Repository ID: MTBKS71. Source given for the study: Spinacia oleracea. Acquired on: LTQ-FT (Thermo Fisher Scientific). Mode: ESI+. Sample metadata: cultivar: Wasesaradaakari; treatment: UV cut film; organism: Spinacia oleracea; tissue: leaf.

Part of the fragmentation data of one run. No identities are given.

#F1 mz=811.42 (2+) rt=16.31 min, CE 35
308.13 / 5.15; 421.10 / 2.12; 665.75 / 9.44; 666.46 / 21.67; 679.70 / 23.44; 680.40 / 64.26; 681.41 / 3.70; 682.43 / 3.82; 714.13 / 3.02; 722.65 / 22.47; 723.38 / 7.11; 727.70 / 4.75; 728.59 / 2.50; 736.25 / 32.35; 737.06 / 100.00; 780.32 / 2.65; 788.28 / 22.75; 793.24 / 4.87; 793.99 / 7.00; 994.48 / 3.46; 995.38 / 4.56; 1065.40 / 7.70; 1066.40 / 7.42; 1164.47 / 18.29; 1165.43 / 21.86; 1166.48 / 7.32; 1221.57 / 8.36; 1222.51 / 10.84; 1223.63 / 5.63

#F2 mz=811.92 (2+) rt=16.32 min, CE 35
308.24 / 4.75; 421.31 / 6.13; 556.31 / 2.87; 657.99 / 4.28; 666.19 / 23.86; 667.02 / 19.93; 671.60 / 3.41; 672.43 / 5.87; 680.12 / 68.36; 680.94 / 80.37; 682.04 / 4.54; 723.03 / 31.71; 723.92 / 3.95; 727.65 / 2.88; 728.42 / 9.61; 736.68 / 93.75; 737.36 / 100.00; 738.43 / 4.22; 780.09 / 4.73; 788.26 / 14.31; 788.96 / 20.85; 789.93 / 2.30; 793.67 / 9.23; 794.54 / 7.35; 994.50 / 4.18; 995.38 / 7.10; 1065.30 / 7.12; 1066.49 / 11.66; 1067.43 / 9.19; 1164.48 / 14.67; 1165.43 / 28.74; 1166.45 / 23.73; 1167.47 / 3.21; 1221.52 / 7.46; 1222.52 / 17.48; 1223.54 / 13.18

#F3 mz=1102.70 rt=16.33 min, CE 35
339.20 / 7.23; 372.01 / 2.01; 391.19 / 4.97; 392.38 / 2.91; 485.37 / 23.43; 486.29 / 25.39; 487.41 / 4.82; 504.28 / 4.23; 514.47 / 3.23; 536.32 / 2.63; 598.66 / 3.63; 599.47 / 3.51; 607.37 / 12.02; 608.44 / 9.50; 632.28 / 3.96; 638.56 / 2.01; 647.24 / 21.74; 648.23 / 26.64; 649.19 / 2.36; 665.27 / 68.21; 666.35 / 100.00; 745.29 / 2.88; 746.39 / 4.67; 835.42 / 2.30; 874.43 / 2.83; 875.58 / 2.92; 876.22 / 4.47; 891.57 / 2.19; 892.48 / 11.57; 893.37 / 5.90; 971.13 / 5.27; 989.44 / 7.59; 1043.71 / 8.40; 1044.35 / 35.86; 1084.01 / 12.71; 1084.66 / 34.59

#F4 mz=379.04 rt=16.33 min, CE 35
309.94 / 71.68; 310.92 / 100.00

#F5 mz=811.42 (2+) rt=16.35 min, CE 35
308.23 / 4.40; 421.30 / 2.11; 456.23 / 2.01; 538.18 / 2.00; 666.03 / 25.20; 666.87 / 4.63; 671.79 / 2.15; 680.05 / 74.51; 680.91 / 16.59; 682.33 / 2.08; 722.69 / 17.15; 723.47 / 4.50; 727.63 / 8.03; 728.45 / 2.25; 736.57 / 100.00; 737.39 / 22.83; 788.03 / 15.36; 789.08 / 5.31; 792.78 / 3.04; 793.60 / 7.68; 994.47 / 5.29; 995.50 / 3.20; 1065.36 / 9.27; 1066.45 / 8.21; 1136.65 / 2.15; 1164.45 / 18.60; 1165.48 / 13.99; 1166.53 / 4.60; 1221.47 / 11.61; 1222.43 / 8.37; 1223.51 / 4.73

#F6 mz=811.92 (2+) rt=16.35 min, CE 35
308.18 / 4.08; 439.22 / 2.03; 456.26 / 2.10; 538.23 / 2.68; 657.98 / 2.53; 666.22 / 24.46; 666.88 / 8.94; 667.56 / 2.70; 672.03 / 2.70; 680.24 / 71.53; 681.02 / 24.84; 722.96 / 29.42; 723.94 / 3.13; 728.18 / 8.80; 736.75 / 100.00; 737.44 / 55.86; 788.35 / 17.15; 789.04 / 8.73; 793.33 / 5.51; 794.04 / 9.25; 994.42 / 3.67; 995.43 / 5.26; 1065.29 / 4.76; 1066.38 / 11.49; 1067.37 / 4.22; 1137.45 / 2.01; 1164.41 / 11.98; 1165.47 / 29.49; 1166.48 / 11.60; 1221.55 / 6.37; 1222.55 / 13.89; 1223.56 / 5.88

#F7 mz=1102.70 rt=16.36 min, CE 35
339.23 / 8.12; 340.27 / 5.33; 391.22 / 3.76; 392.37 / 3.78; 485.22 / 10.99; 486.31 / 23.13; 487.21 / 5.71; 504.28 / 4.03; 505.26 / 3.69; 514.29 / 3.52; 515.15 / 3.07; 536.10 / 5.49; 598.44 / 2.04; 599.35 / 2.17; 607.50 / 10.89; 608.33 / 12.59; 632.27 / 2.97; 633.18 / 4.24; 647.27 / 25.24; 648.28 / 32.52; 665.22 / 71.04; 666.32 / 100.00; 746.08 / 2.37; 746.72 / 2.22; 834.17 / 3.86; 835.39 / 2.45; 874.19 / 6.23; 875.29 / 3.63; 892.27 / 7.25; 893.29 / 7.31; 971.27 / 2.65; 989.34 / 5.76; 1043.73 / 7.20; 1044.36 / 26.64; 1084.01 / 6.95; 1084.63 / 35.67

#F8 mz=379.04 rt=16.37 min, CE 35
309.98 / 51.07; 310.94 / 100.00

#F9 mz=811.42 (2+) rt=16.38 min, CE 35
308.23 / 3.42; 439.11 / 2.07; 657.35 / 2.46; 666.20 / 23.29; 666.89 / 6.10; 671.79 / 3.96; 680.06 / 70.41; 680.86 / 18.10; 722.70 / 16.83; 723.59 / 5.25; 727.65 / 6.16; 728.61 / 5.23; 736.63 / 100.00; 737.45 / 24.16; 780.42 / 2.19; 787.81 / 10.38; 788.43 / 12.87; 793.13 / 4.94; 793.93 / 4.15; 994.20 / 2.99; 995.24 / 3.98; 1065.34 / 8.97; 1066.39 / 6.35; 1067.33 / 2.24; 1164.41 / 16.27; 1165.46 / 16.21; 1166.48 / 5.92; 1221.57 / 8.67; 1222.51 / 11.23; 1223.47 / 4.92

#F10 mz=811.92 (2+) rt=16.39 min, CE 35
308.19 / 2.72; 666.23 / 18.16; 667.02 / 8.75; 671.55 / 2.28; 680.24 / 52.59; 681.03 / 18.96; 722.75 / 9.42; 723.51 / 9.00; 727.84 / 3.22; 728.54 / 5.07; 736.96 / 100.00; 737.92 / 8.95; 780.09 / 2.19; 788.29 / 9.38; 788.98 / 8.13; 793.62 / 9.03; 794.48 / 2.64; 994.44 / 2.32; 995.50 / 3.42; 1065.37 / 4.00; 1066.42 / 7.64; 1067.47 / 3.21; 1164.50 / 8.47; 1165.48 / 18.31; 1166.48 / 10.17; 1221.49 / 3.53; 1222.46 / 9.26; 1223.51 / 5.19

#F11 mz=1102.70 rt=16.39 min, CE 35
338.89 / 3.33; 339.62 / 2.81; 340.25 / 4.77; 357.31 / 2.42; 372.21 / 2.08; 391.40 / 2.45; 485.36 / 10.80; 486.21 / 14.82; 487.13 / 8.40; 504.11 / 2.41; 505.17 / 4.15; 534.46 / 2.17; 536.54 / 4.57; 599.42 / 3.10; 607.16 / 9.31; 608.25 / 10.63; 632.29 / 3.29; 638.24 / 2.73; 647.18 / 18.88; 648.28 / 22.03; 665.22 / 69.19; 666.35 / 100.00; 835.29 / 3.11; 858.55 / 2.92; 860.16 / 3.88; 875.92 / 2.28; 891.40 / 2.36; 892.33 / 7.38; 893.36 / 6.27; 971.37 / 8.93; 988.09 / 2.60; 989.35 / 2.54; 1044.22 / 32.86; 1074.09 / 3.85; 1084.45 / 34.11

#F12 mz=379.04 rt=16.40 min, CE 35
310.00 / 70.65; 310.94 / 100.00

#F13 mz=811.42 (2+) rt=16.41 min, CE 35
308.19 / 2.91; 456.25 / 2.65; 665.68 / 9.22; 666.34 / 11.99; 666.99 / 3.47; 671.48 / 4.08; 680.03 / 69.04; 680.85 / 12.99; 681.51 / 2.12; 722.30 / 9.34; 723.06 / 17.24; 727.57 / 5.13; 728.63 / 3.14; 736.62 / 100.00; 737.43 / 29.25; 787.74 / 6.87; 788.54 / 12.90; 789.37 / 2.13; 793.33 / 7.79; 793.98 / 5.12; 994.46 / 6.07; 995.40 / 3.58; 1065.41 / 7.80; 1066.42 / 8.85; 1164.43 / 15.93; 1165.50 / 19.03; 1166.59 / 5.96; 1221.43 / 9.90; 1222.46 / 11.49; 1223.47 / 3.04

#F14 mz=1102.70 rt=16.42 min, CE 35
339.20 / 8.42; 340.20 / 3.21; 391.23 / 5.83; 392.30 / 3.20; 485.34 / 14.65; 486.30 / 17.77; 487.16 / 5.98; 504.27 / 4.62; 505.22 / 3.42; 514.41 / 2.41; 537.28 / 3.41; 580.29 / 2.93; 598.22 / 2.64; 599.37 / 2.67; 607.16 / 14.94; 608.40 / 11.44; 632.08 / 5.17; 633.28 / 5.40; 647.30 / 20.18; 648.34 / 23.06; 665.24 / 82.03; 666.29 / 100.00; 747.39 / 2.50; 834.19 / 3.20; 835.37 / 3.38; 860.37 / 3.46; 874.46 / 3.00; 891.59 / 3.75; 892.40 / 7.75; 893.26 / 6.06; 971.43 / 7.31; 989.36 / 5.37; 1043.07 / 2.78; 1044.29 / 27.25; 1083.79 / 8.78; 1084.51 / 32.40

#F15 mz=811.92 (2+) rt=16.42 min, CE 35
308.23 / 2.71; 666.19 / 18.77; 666.96 / 12.37; 671.56 / 2.39; 680.19 / 62.01; 680.82 / 25.56; 681.44 / 6.62; 713.90 / 2.22; 723.00 / 18.49; 723.92 / 2.37; 728.11 / 7.49; 729.01 / 2.95; 736.36 / 14.21; 737.02 / 100.00; 737.85 / 10.95; 788.29 / 10.42; 788.89 / 10.11; 793.56 / 7.92; 794.51 / 4.17; 994.44 / 2.46; 995.36 / 4.16; 1065.34 / 5.82; 1066.40 / 9.03; 1067.31 / 3.14; 1137.42 / 2.12; 1164.55 / 12.08; 1165.49 / 20.23; 1166.43 / 9.58; 1167.49 / 2.01; 1221.41 / 3.03; 1222.48 / 12.62; 1223.46 / 6.49

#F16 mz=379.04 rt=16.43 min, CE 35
309.98 / 79.93; 310.97 / 100.00

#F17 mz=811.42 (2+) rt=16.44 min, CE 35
308.14 / 3.76; 439.25 / 2.15; 456.19 / 2.15; 538.37 / 2.12; 665.84 / 7.43; 666.46 / 19.54; 671.17 / 2.66; 680.09 / 74.46; 680.95 / 14.50; 722.62 / 19.21; 723.37 / 5.58; 727.64 / 5.42; 728.51 / 4.47; 736.60 / 100.00; 737.42 / 18.04; 780.01 / 2.69; 787.93 / 7.57; 788.55 / 9.93; 793.08 / 5.18; 793.95 / 5.87; 994.36 / 4.13; 995.43 / 3.17; 1065.30 / 6.27; 1066.40 / 7.39; 1164.46 / 17.16; 1165.44 / 19.24; 1166.43 / 5.41; 1221.49 / 7.28; 1222.43 / 9.56; 1223.48 / 4.01

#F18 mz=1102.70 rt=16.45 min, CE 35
339.17 / 11.82; 372.10 / 5.31; 422.54 / 2.14; 485.20 / 15.97; 486.18 / 16.26; 487.18 / 8.12; 504.22 / 7.96; 505.22 / 4.00; 514.21 / 2.38; 515.32 / 2.38; 536.13 / 4.87; 598.17 / 2.89; 599.43 / 5.76; 607.21 / 6.60; 608.30 / 7.21; 632.36 / 3.49; 633.48 / 3.14; 647.28 / 19.82; 648.31 / 26.10; 665.22 / 62.01; 666.30 / 100.00; 745.65 / 3.63; 746.58 / 3.50; 834.15 / 4.34; 835.44 / 2.60; 860.23 / 2.47; 874.62 / 2.63; 892.38 / 8.91; 893.21 / 2.52; 971.59 / 3.56; 989.33 / 4.85; 1044.39 / 33.64; 1083.75 / 4.63; 1084.50 / 39.14

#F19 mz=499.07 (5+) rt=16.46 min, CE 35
278.27 / 6.58; 371.95 / 4.86; 388.32 / 5.83; 401.13 / 4.50; 416.93 / 100.00; 428.79 / 4.15; 434.78 / 5.93; 438.08 / 36.40; 444.02 / 10.63; 454.54 / 4.46; 460.23 / 4.63; 467.11 / 5.35; 473.08 / 5.65; 485.15 / 5.35; 486.16 / 12.74; 488.56 / 31.45; 538.27 / 13.44; 539.08 / 8.11; 542.28 / 11.27; 548.12 / 19.53; 553.98 / 13.23; 557.28 / 22.75; 557.95 / 14.89; 576.21 / 6.92; 580.26 / 4.31; 581.96 / 77.44; 582.90 / 6.88; 591.96 / 8.55; 600.89 / 9.59; 646.46 / 8.36; 656.55 / 4.62; 665.53 / 13.22; 689.90 / 7.53; 728.36 / 8.47; 729.06 / 13.81; 737.54 / 22.24

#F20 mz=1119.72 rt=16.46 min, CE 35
430.06 / 99.76; 716.49 / 100.00; 1091.85 / 99.85

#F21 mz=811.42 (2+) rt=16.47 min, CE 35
308.21 / 2.68; 421.28 / 2.34; 456.35 / 2.29; 658.01 / 2.46; 666.19 / 25.24; 667.01 / 6.50; 671.35 / 2.12; 680.16 / 67.68; 680.86 / 11.85; 681.50 / 4.84; 714.70 / 2.04; 722.61 / 16.49; 723.44 / 4.91; 727.83 / 6.87; 736.65 / 100.00; 737.46 / 19.84; 788.20 / 18.79; 789.01 / 6.09; 793.45 / 8.38; 994.46 / 3.63; 995.50 / 3.97; 1065.48 / 9.02; 1066.44 / 9.00; 1067.53 / 2.35; 1137.53 / 2.44; 1164.42 / 17.18; 1165.51 / 18.87; 1166.50 / 5.47; 1221.46 / 8.44; 1222.48 / 13.99; 1223.56 / 4.39; 1359.44 / 2.38

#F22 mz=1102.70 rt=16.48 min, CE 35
339.28 / 7.75; 358.17 / 2.07; 373.33 / 2.15; 391.37 / 2.27; 485.29 / 20.08; 486.21 / 19.09; 487.16 / 5.31; 504.29 / 8.00; 505.30 / 5.56; 514.36 / 3.31; 536.15 / 2.45; 537.21 / 2.03; 607.39 / 10.63; 608.26 / 7.76; 620.14 / 4.52; 632.25 / 5.13; 633.46 / 2.18; 647.15 / 23.23; 648.27 / 24.01; 665.28 / 75.05; 666.33 / 100.00; 745.32 / 2.51; 746.21 / 4.91; 833.98 / 2.34; 835.37 / 3.93; 860.10 / 3.64; 873.96 / 3.86; 874.65 / 3.43; 887.20 / 2.17; 892.35 / 5.08; 893.31 / 9.04; 971.50 / 4.22; 989.53 / 4.36; 1044.34 / 27.44; 1083.81 / 5.35; 1084.53 / 34.94

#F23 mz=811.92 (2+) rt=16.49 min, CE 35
308.26 / 2.88; 666.28 / 19.56; 666.99 / 8.65; 680.20 / 47.29; 680.99 / 25.05; 722.78 / 13.40; 723.54 / 6.67; 728.14 / 5.26; 729.01 / 2.34; 736.94 / 100.00; 737.91 / 7.46; 788.29 / 9.59; 789.02 / 8.34; 793.23 / 4.07; 793.97 / 6.21; 994.39 / 2.31; 995.43 / 3.73; 1065.41 / 3.97; 1066.39 / 7.32; 1067.44 / 2.92; 1164.45 / 6.57; 1165.47 / 17.98; 1166.49 / 8.27; 1221.62 / 4.56; 1222.47 / 9.54; 1223.50 / 5.64

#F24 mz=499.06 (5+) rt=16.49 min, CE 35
278.43 / 7.34; 395.10 / 4.46; 416.92 / 100.00; 428.99 / 5.68; 434.99 / 6.46; 438.06 / 32.50; 444.38 / 9.53; 454.35 / 5.96; 458.00 / 4.88; 460.45 / 5.28; 479.89 / 7.51; 480.93 / 5.53; 486.12 / 13.31; 488.69 / 19.07; 538.24 / 10.71; 538.88 / 18.92; 542.41 / 12.70; 544.91 / 4.80; 548.09 / 14.18; 553.70 / 9.57; 554.37 / 9.72; 557.26 / 9.95; 558.04 / 15.25; 580.76 / 5.90; 582.01 / 69.73; 582.91 / 4.45; 592.46 / 4.58; 601.07 / 16.10; 644.37 / 4.37; 666.00 / 5.18; 681.09 / 4.68; 719.77 / 6.26; 728.19 / 4.83; 728.95 / 8.79; 737.32 / 5.29; 737.93 / 17.55

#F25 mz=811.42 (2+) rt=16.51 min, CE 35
308.10 / 3.74; 421.16 / 3.00; 538.28 / 2.06; 657.73 / 2.25; 665.77 / 9.54; 666.56 / 18.79; 671.56 / 3.26; 680.06 / 76.22; 680.94 / 16.94; 722.71 / 17.68; 723.58 / 3.12; 727.70 / 7.38; 728.52 / 4.02; 736.62 / 100.00; 737.45 / 18.20; 788.12 / 16.06; 788.91 / 6.90; 793.16 / 4.94; 793.91 / 5.58; 994.39 / 4.58; 995.45 / 4.49; 1065.34 / 7.48; 1066.33 / 6.60; 1067.52 / 2.24; 1164.43 / 18.23; 1165.40 / 19.41; 1166.53 / 8.21; 1221.43 / 8.33; 1222.46 / 13.05; 1223.42 / 3.68

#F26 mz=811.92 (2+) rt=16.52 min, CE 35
308.16 / 2.72; 666.17 / 14.42; 666.95 / 9.01; 671.96 / 2.45; 680.26 / 52.29; 681.01 / 20.04; 722.79 / 13.11; 723.56 / 9.00; 728.09 / 6.10; 736.92 / 100.00; 737.87 / 9.35; 788.27 / 9.56; 788.99 / 9.50; 793.58 / 8.70; 794.36 / 3.00; 994.50 / 2.37; 995.45 / 3.59; 1065.36 / 3.98; 1066.42 / 7.80; 1067.45 / 2.50; 1164.50 / 7.82; 1165.46 / 15.87; 1166.44 / 8.17; 1221.55 / 4.74; 1222.52 / 8.93; 1223.40 / 5.25

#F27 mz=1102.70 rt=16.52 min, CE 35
339.16 / 8.83; 357.28 / 5.08; 391.29 / 5.86; 485.34 / 18.18; 486.33 / 24.48; 487.29 / 6.92; 504.14 / 4.89; 514.23 / 4.42; 515.25 / 5.72; 537.25 / 2.25; 598.46 / 2.38; 599.18 / 2.16; 607.30 / 13.83; 608.33 / 7.76; 632.20 / 3.40; 633.21 / 3.69; 647.25 / 22.29; 648.33 / 26.29; 664.63 / 2.68; 665.23 / 73.83; 666.23 / 100.00; 746.50 / 4.54; 835.36 / 4.99; 874.47 / 2.93; 875.49 / 2.02; 891.41 / 2.58; 892.41 / 13.04; 893.45 / 7.77; 989.49 / 6.01; 1044.28 / 41.63; 1074.25 / 2.34; 1083.77 / 8.73; 1084.48 / 41.26

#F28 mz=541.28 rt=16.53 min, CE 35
310.78 / 4.68; 342.05 / 2.58; 367.11 / 4.93; 372.49 / 4.60; 407.70 / 6.10; 408.55 / 3.76; 410.02 / 3.12; 416.84 / 3.78; 420.56 / 7.40; 429.74 / 2.70; 433.13 / 6.21; 439.38 / 5.77; 465.21 / 100.00; 465.82 / 41.82; 466.64 / 3.04; 470.18 / 3.41; 474.97 / 3.16; 476.02 / 11.90; 480.45 / 2.52; 482.02 / 6.90; 486.59 / 3.88; 489.67 / 2.77; 491.39 / 7.19; 492.91 / 4.94; 497.86 / 5.43; 500.74 / 4.13; 504.95 / 3.74; 505.67 / 3.09; 508.91 / 5.72; 509.66 / 5.15; 518.13 / 6.90; 524.14 / 4.29; 525.22 / 3.41; 528.59 / 4.98; 529.78 / 2.73; 530.77 / 2.98

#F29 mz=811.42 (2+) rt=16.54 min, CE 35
308.24 / 2.86; 421.31 / 2.14; 456.14 / 3.78; 538.31 / 2.49; 666.07 / 18.98; 666.83 / 4.92; 671.16 / 2.64; 680.04 / 58.35; 680.97 / 17.33; 722.28 / 6.62; 723.07 / 12.50; 727.67 / 7.18; 728.40 / 3.00; 736.64 / 100.00; 737.47 / 21.79; 788.05 / 14.47; 789.09 / 4.79; 793.24 / 4.55; 793.93 / 4.14; 994.33 / 3.77; 995.41 / 2.74; 1065.40 / 6.28; 1066.44 / 5.55; 1164.43 / 20.65; 1165.50 / 21.08; 1166.48 / 5.45; 1221.50 / 8.70; 1222.53 / 9.55; 1223.50 / 2.69

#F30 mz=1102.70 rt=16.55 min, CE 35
339.12 / 7.86; 340.09 / 4.61; 357.21 / 2.44; 372.33 / 2.61; 391.26 / 6.67; 485.21 / 11.61; 486.18 / 13.85; 487.10 / 6.68; 504.18 / 7.07; 505.19 / 4.51; 514.46 / 2.58; 515.27 / 3.36; 536.34 / 2.33; 537.34 / 4.94; 607.11 / 8.53; 608.18 / 8.60; 620.46 / 3.13; 632.41 / 3.07; 647.33 / 22.81; 648.35 / 27.66; 665.21 / 65.43; 666.25 / 100.00; 713.43 / 3.58; 746.38 / 3.00; 834.40 / 3.16; 835.14 / 3.23; 874.64 / 2.84; 875.38 / 5.01; 892.34 / 3.00; 893.43 / 9.36; 971.37 / 6.25; 989.28 / 2.75; 1044.45 / 40.36; 1074.30 / 3.18; 1083.59 / 2.80; 1084.53 / 44.60
